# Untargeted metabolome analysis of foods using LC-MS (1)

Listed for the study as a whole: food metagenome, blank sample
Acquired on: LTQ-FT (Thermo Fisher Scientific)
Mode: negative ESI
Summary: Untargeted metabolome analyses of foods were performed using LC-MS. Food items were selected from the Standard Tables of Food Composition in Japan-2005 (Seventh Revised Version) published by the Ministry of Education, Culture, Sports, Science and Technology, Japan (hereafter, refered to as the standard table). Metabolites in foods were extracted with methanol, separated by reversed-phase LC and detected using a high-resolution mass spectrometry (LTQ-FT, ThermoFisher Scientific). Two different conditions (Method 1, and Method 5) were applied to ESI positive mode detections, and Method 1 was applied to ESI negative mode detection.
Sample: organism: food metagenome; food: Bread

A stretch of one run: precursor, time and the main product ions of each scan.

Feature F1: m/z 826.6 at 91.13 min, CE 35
{"mass": [766.5],
 "ab": [100]}

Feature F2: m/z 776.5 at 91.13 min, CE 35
{"mass": [717.5,716.6],
 "ab": [100,41]}

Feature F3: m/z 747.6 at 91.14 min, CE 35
{"mass": [688.7,687.9,661.5],
 "ab": [100,14,4]}

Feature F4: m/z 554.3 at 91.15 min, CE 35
{"mass": [504.3],
 "ab": [100]}

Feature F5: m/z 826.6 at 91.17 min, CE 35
{"mass": [766.4],
 "ab": [100]}

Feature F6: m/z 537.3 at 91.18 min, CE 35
{"mass": [491.2,255.3,253.2],
 "ab": [100,28,5]}

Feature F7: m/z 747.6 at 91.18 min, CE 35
{"mass": [688.6,687.5,661.7],
 "ab": [100,5,3]}

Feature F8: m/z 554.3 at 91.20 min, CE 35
{"mass": [504.3],
 "ab": [100]}

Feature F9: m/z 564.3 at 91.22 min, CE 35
{"mass": [504.4],
 "ab": [100]}

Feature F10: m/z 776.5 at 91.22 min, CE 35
{"mass": [716.4,688.5],
 "ab": [100,4]}

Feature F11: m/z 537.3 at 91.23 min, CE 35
{"mass": [491.2,255.3,253.1],
 "ab": [100,33,6]}

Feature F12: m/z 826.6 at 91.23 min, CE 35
{"mass": [766.5],
 "ab": [100]}

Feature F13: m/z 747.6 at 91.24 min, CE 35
{"mass": [688.6],
 "ab": [100]}

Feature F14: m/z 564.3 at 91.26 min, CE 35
{"mass": [504.4],
 "ab": [100]}

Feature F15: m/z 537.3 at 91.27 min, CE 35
{"mass": [491.2,255.3,253.2],
 "ab": [100,28,6]}

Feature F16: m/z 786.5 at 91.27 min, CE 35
{"mass": [699.4,700.4,419.3,283.3,415.2,420.3,437.4,417.3,279.3],
 "ab": [100,69,17,8,5,5,5,5,4]}

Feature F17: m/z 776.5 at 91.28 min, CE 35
{"mass": [716.4],
 "ab": [100]}

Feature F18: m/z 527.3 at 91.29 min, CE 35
{"mass": [509.7,466.4,467.5,255.3,491.0,510.3,428.4,451.3,508.6,247.0,424.1,297.2,153.2,483.7],
 "ab": [100,96,69,55,40,37,29,27,26,24,22,19,16,15]}

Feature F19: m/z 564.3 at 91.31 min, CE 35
{"mass": [504.4],
 "ab": [100]}

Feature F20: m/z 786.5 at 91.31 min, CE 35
{"mass": [699.5,700.4,419.3,283.3,415.4,420.3,417.3,437.5],
 "ab": [100,40,19,6,4,4,4,3]}

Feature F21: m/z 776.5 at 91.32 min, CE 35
{"mass": [716.5],
 "ab": [100]}

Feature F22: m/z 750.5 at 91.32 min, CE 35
{"mass": [691.5,690.5],
 "ab": [100,39]}

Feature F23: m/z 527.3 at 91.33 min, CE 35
{"mass": [491.3,466.2,255.3,443.1,297.4,482.1,295.5,463.7,181.9,472.8,509.1,299.0,511.4,225.1],
 "ab": [100,94,72,61,58,39,23,23,23,23,22,21,16,16]}

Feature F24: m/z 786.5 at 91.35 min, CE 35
{"mass": [699.5,700.5,419.3,283.4,417.3,437.4,420.4,415.3],
 "ab": [100,56,15,6,5,5,5,4]}

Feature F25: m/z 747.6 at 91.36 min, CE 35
{"mass": [687.6],
 "ab": [100]}

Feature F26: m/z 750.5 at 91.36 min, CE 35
{"mass": [691.5,690.4],
 "ab": [100,15]}

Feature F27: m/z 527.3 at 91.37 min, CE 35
{"mass": [491.3,467.4,466.5,509.5,508.3,510.3,483.4,443.2,477.3,455.5,339.1,255.3,297.5,493.4],
 "ab": [100,97,74,64,55,36,34,30,29,28,27,26,26,24]}

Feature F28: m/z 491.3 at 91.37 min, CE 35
{"mass": [255.2,456.3,455.2,253.1,454.2],
 "ab": [100,18,17,11,8]}

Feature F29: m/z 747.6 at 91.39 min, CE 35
{"mass": [687.6],
 "ab": [100]}

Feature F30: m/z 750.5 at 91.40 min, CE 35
{"mass": [691.5,690.6],
 "ab": [100,26]}

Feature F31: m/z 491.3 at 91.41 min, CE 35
{"mass": [255.2,455.2,456.2,454.2,253.2],
 "ab": [100,28,26,12,10]}

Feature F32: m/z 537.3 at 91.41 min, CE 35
{"mass": [491.1,492.2,255.3,256.3,253.1,502.1],
 "ab": [100,76,24,15,7,4]}

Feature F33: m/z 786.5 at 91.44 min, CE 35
{"mass": [699.4,419.3,283.3,415.3,456.3,437.3,417.4],
 "ab": [100,13,6,4,4,4,4]}

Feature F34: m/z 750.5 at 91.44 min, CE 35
{"mass": [690.5,689.7],
 "ab": [100,30]}

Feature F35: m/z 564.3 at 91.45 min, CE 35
{"mass": [504.3,505.3],
 "ab": [100,12]}

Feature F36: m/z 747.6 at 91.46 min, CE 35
{"mass": [687.6],
 "ab": [100]}

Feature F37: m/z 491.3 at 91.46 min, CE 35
{"mass": [255.2,455.2,456.2,454.3,253.1,235.1],
 "ab": [100,18,16,10,6,3]}

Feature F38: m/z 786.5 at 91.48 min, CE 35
{"mass": [699.4,419.4,283.4,417.3,437.4,415.2,279.3],
 "ab": [100,16,7,5,4,4,3]}

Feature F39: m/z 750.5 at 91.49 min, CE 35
{"mass": [690.5,689.8],
 "ab": [100,43]}

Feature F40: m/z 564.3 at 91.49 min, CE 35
{"mass": [504.3,505.3],
 "ab": [100,10]}

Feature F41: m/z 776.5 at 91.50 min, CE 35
{"mass": [717.5,716.5],
 "ab": [100,34]}

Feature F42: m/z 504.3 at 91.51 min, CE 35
{"mass": [279.2,307.3],
 "ab": [100,7]}

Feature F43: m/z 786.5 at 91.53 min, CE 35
{"mass": [699.4,419.3,283.4,417.3,415.3,437.4],
 "ab": [100,16,7,4,4,4]}

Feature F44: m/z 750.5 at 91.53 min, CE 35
{"mass": [690.5,689.8],
 "ab": [100,29]}

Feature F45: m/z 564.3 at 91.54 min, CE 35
{"mass": [504.4,505.4],
 "ab": [100,11]}

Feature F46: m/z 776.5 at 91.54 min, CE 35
{"mass": [717.4,716.4],
 "ab": [100,18]}

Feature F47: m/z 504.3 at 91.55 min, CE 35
{"mass": [279.3,307.4],
 "ab": [100,8]}

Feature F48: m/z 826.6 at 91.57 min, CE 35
{"mass": [766.5],
 "ab": [100]}

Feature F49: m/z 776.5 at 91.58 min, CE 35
{"mass": [717.6,716.8,687.6],
 "ab": [100,31,6]}

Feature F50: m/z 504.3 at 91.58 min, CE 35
{"mass": [279.3,307.4],
 "ab": [100,10]}

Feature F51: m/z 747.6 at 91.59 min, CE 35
{"mass": [688.8,688.2,661.4],
 "ab": [100,41,6]}

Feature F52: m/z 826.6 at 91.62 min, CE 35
{"mass": [766.4],
 "ab": [100]}

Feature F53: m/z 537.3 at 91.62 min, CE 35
{"mass": [491.2,255.3,253.2],
 "ab": [100,31,4]}

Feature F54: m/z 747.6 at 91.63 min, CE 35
{"mass": [688.8,688.1,661.5],
 "ab": [100,41,3]}

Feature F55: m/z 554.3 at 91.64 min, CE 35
{"mass": [504.4],
 "ab": [100]}

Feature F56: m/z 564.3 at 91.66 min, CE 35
{"mass": [504.3,517.1],
 "ab": [100,3]}

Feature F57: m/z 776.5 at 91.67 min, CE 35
{"mass": [716.4,688.6],
 "ab": [100,3]}

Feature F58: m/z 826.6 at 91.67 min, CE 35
{"mass": [766.5],
 "ab": [100]}

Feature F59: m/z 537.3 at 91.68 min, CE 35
{"mass": [491.1,255.2,253.2],
 "ab": [100,27,5]}

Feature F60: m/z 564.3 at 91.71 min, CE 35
{"mass": [504.4,517.1],
 "ab": [100,5]}
